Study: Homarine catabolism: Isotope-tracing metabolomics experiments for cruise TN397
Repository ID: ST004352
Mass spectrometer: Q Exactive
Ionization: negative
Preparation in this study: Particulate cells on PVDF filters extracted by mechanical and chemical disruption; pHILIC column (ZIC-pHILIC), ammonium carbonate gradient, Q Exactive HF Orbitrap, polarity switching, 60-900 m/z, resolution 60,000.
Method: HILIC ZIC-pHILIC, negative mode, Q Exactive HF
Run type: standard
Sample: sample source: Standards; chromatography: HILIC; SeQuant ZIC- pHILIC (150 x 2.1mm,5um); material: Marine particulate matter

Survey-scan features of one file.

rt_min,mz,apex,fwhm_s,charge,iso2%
12.32,61.1149,2.7e5,35,-,-
12.32,206.0088,9.3e4,10,-,-
12.33,124.0063,3.2e5,9,-,-
12.33,187.0619,9.3e4,9,-,-
12.33,188.0106,6.6e4,8,-,-
12.33,166.0615,6.0e4,30,-,-
12.33,110.0236,5.8e4,57,-,-
12.35,271.1051,3.3e5,18,-,-
12.37,139.0003,8.7e4,15,-,-
12.37,117.0860,8.2e4,6,-,-
12.38,116.9514,1.7e5,9,-,-
12.38,116.9948,9.4e4,17,-,-
12.38,226.9231,5.7e4,29,-,-
12.40,117.0843,1.4e5,9,-,-
12.40,76.0028,9.5e4,12,-,-
12.40,211.9117,4.6e4,14,-,-
12.41,61.0270,1.3e5,24,-,-
12.41,100.0029,5.7e4,26,-,-
12.43,156.9985,1.9e5,21,-,-
12.43,172.9762,1.3e5,9,-,-
12.43,61.0359,1.2e5,23,-,-
12.43,71.0127,9.0e4,14,-,-
12.43,91.0389,5.2e4,10,-,-
12.46,788.9327,8.4e4,11,-,-
12.46,788.8958,6.0e4,18,-,-
12.47,100.0110,6.6e4,12,-,-
12.50,66.0085,2.7e5,5,-,-
12.50,65.9974,2.1e5,7,-,-
12.50,138.0664,1.9e5,5,-,-
12.52,120.0193,5.7e4,6,-,-
12.54,98.0348,5.4e4,6,-,-
12.55,135.9700,5.8e4,9,-,-
12.57,61.0368,9.5e4,29,-,-
12.57,117.9276,6.3e4,25,-,-
12.57,95.9750,5.5e4,39,-,-
12.58,116.9516,1.6e5,8,-,-
12.58,117.0861,6.4e4,8,-,-
12.62,129.0296,7.6e4,24,-,-
12.62,152.9703,6.8e4,56,-,-
12.62,132.0293,6.0e4,6,-,-
12.62,228.0698,5.3e4,48,-,-
12.65,158.0465,5.5e4,32,-,-
12.66,82.9598,6.7e4,42,-,-
12.68,78.9657,5.2e4,7,-,-
12.69,122.0349,2.8e5,10,-,-
12.69,214.0806,1.3e5,36,-,-
12.69,94.9630,5.2e4,14,-,-
12.73,122.0349,2.2e5,16,-,-
12.73,90.0087,1.9e5,8,-,-
12.73,112.0142,6.4e4,18,-,-
12.73,165.0187,5.4e4,46,-,-
12.73,174.0665,4.3e4,5,-,-
12.74,160.0621,5.5e4,4,-,-
12.79,61.0363,7.0e4,7,-,-
12.82,95.0603,5.1e4,23,-,-
12.82,283.6374,4.4e4,24,-,-
12.84,151.0392,3.3e4,7,-,-
12.85,164.0823,5.7e4,20,-,-
12.85,283.6296,3.2e4,8,-,-
12.87,185.0827,5.8e4,32,-,-
12.88,135.9700,6.7e4,35,-,-
12.88,212.2357,4.4e4,10,-,-
12.88,114.0550,3.6e4,5,-,-
12.88,94.9307,3.4e4,9,-,-
12.90,85.0396,4.9e4,12,-,-
12.91,228.0888,4.5e4,9,-,-
12.91,179.0569,4.0e4,11,-,-
12.93,150.9373,3.5e4,8,-,-
12.95,271.1051,6.2e4,15,-,-
12.96,103.0390,3.6e5,133,-,-
12.96,210.0784,5.2e4,22,-,-
12.96,156.0558,4.1e4,9,-,-
12.98,132.9834,3.4e5,54,-,-
12.98,108.0192,1.7e5,28,-,-
12.98,73.0157,6.9e4,42,-,-
12.98,116.0343,5.0e4,8,-,-
12.98,151.0617,4.6e4,12,-,-
12.98,132.0194,3.4e4,6,-,-
12.99,122.0350,2.7e5,13,-,-
12.99,171.0670,2.0e5,6,-,-
12.99,121.0397,1.4e5,7,-,-
12.99,100.9845,1.4e5,295,-,-
12.99,120.0193,8.1e4,22,-,-
12.99,167.0570,5.0e4,8,-,-
12.99,191.0933,5.0e4,16,-,-
12.99,150.0301,4.8e4,10,-,-
12.99,142.0401,4.5e4,9,-,-
12.99,196.0624,4.1e4,7,-,-
12.99,115.0138,3.9e4,13,-,-
13.01,174.0667,5.3e4,13,-,-
13.01,214.9338,5.1e4,7,-,-
13.01,191.0569,5.0e4,11,-,-
13.01,225.0892,4.5e4,8,-,-
13.01,146.0544,3.9e4,6,-,-
13.01,78.9657,3.5e4,15,-,-
13.04,191.9752,3.6e4,12,-,-
13.05,71.0127,1.4e5,24,-,-
13.05,61.0360,8.2e4,24,-,-
13.07,66.0085,3.1e5,8,-,-
13.07,160.0621,1.1e5,11,-,-
13.07,135.0667,1.0e5,11,-,-
13.07,200.0937,6.5e4,19,-,-
13.07,154.0614,6.0e4,31,-,-
13.07,183.0670,5.1e4,13,-,-
13.07,151.0505,4.5e4,31,-,-
13.07,125.0711,4.0e4,12,-,-
13.07,203.0932,3.6e4,7,-,-
13.08,180.9575,6.2e4,22,-,-
13.10,76.0028,1.1e5,32,-,-
13.10,165.0775,5.9e4,56,-,-
13.10,61.9863,5.0e4,10,-,-
13.10,84.0273,5.0e4,39,-,-
13.10,126.0299,4.1e4,29,-,-
13.10,132.0294,3.6e4,11,-,-
13.12,84.0192,1.2e5,14,-,-
13.12,68.0242,5.0e4,16,-,-
13.12,61.9695,4.5e4,19,-,-
13.12,132.0194,3.3e4,15,-,-
13.13,91.0389,5.4e4,111,-,-
13.13,150.9587,3.1e4,10,-,-
13.16,79.0290,4.1e4,18,-,-
13.18,256.9465,4.3e4,14,-,-
13.18,170.9962,3.9e4,8,-,-
13.19,222.9298,4.3e4,8,-,-
13.21,135.0177,5.2e4,16,-,-
13.22,156.9424,6.7e4,126,-,-
13.22,215.0095,4.3e4,50,-,-
13.24,291.1089,2.1e5,11,-,-
13.24,174.0779,4.3e4,6,-,-
13.24,149.9619,3.5e4,7,-,-
13.25,89.0232,1.4e5,47,-,-
13.27,151.0617,5.4e4,14,-,-
13.27,116.0343,4.1e4,12,-,-
13.27,85.0396,4.1e4,13,-,-
13.29,76.9868,1.9e5,5,-,-
13.29,61.9981,1.1e5,38,-,-
13.29,104.0243,6.8e4,29,-,-
13.29,94.0399,5.3e4,6,-,-
13.29,191.9751,3.9e4,6,-,-
13.30,97.0396,2.2e5,60,-,-
13.30,69.0082,1.2e5,9,-,-
13.30,95.0604,4.5e4,7,-,-
13.30,150.0300,4.4e4,16,-,-
13.30,193.0726,4.1e4,11,-,-
13.30,204.0887,3.8e4,6,-,-
13.30,203.0935,3.7e4,4,-,-
13.30,122.0713,3.7e4,6,-,-
13.30,198.9557,3.6e4,48,-,-
13.32,108.0386,7.2e4,16,-,-
13.32,188.0574,5.0e4,18,-,-
13.33,121.0509,4.4e5,9,-,-
13.33,130.0401,2.8e5,16,-,-
13.33,186.0779,1.7e5,10,-,-
13.33,172.0623,1.0e5,5,-,-
13.33,190.0729,9.0e4,41,-,-
13.33,202.0731,8.9e4,20,-,-
13.33,158.0464,7.6e4,14,-,-
13.33,216.0889,7.2e4,21,-,-
13.33,156.0559,5.8e4,23,-,-
13.33,183.0671,5.3e4,10,-,-
13.33,142.0401,5.2e4,6,-,-
13.33,162.0778,5.2e4,17,-,-
13.33,201.0778,5.0e4,9,-,-
13.33,174.0666,4.7e4,6,-,-
13.33,148.0620,4.5e4,6,-,-
13.33,164.0822,4.2e4,6,-,-
13.33,117.0447,4.0e4,7,-,-
13.33,283.6373,3.4e4,43,-,-
13.36,214.0809,9.0e4,40,-,-
13.36,159.0301,3.4e4,11,-,-
13.39,115.0291,3.6e4,15,-,-
13.41,61.0021,1.5e5,13,-,-
13.41,211.9119,4.9e4,42,-,-
13.41,61.0110,4.7e4,9,-,-
13.42,259.0226,3.1e5,14,1,-
13.42,98.9657,2.7e5,17,-,-
13.42,157.0113,4.6e4,32,-,-
13.46,200.0937,4.7e4,16,-,-
13.46,227.0573,4.4e4,8,-,-
13.47,152.0394,8.1e4,9,-,-
13.47,248.7657,3.1e4,6,-,-
13.49,103.0025,3.7e4,8,-,-
13.52,150.0300,4.4e4,6,-,-
13.53,212.2356,3.5e4,11,-,-
13.55,191.0934,4.1e4,23,-,-
13.55,143.0353,3.1e4,9,-,-
13.56,88.0474,4.0e4,8,-,-
13.56,114.9344,3.3e4,6,-,-
13.58,210.0783,3.5e4,11,-,-
13.63,61.0270,9.1e4,20,-,-
13.63,179.0568,3.2e4,11,-,-
13.64,122.0349,2.5e5,16,-,-
13.64,95.0603,4.6e4,29,-,-
13.66,201.0778,6.1e4,12,-,-
13.66,79.0289,4.7e4,21,-,-
13.66,142.0400,4.0e4,13,-,-
13.66,193.0726,3.5e4,24,-,-
13.66,132.0193,3.4e4,16,-,-
13.66,204.0887,3.3e4,7,-,-
13.66,94.0398,3.1e4,5,-,-
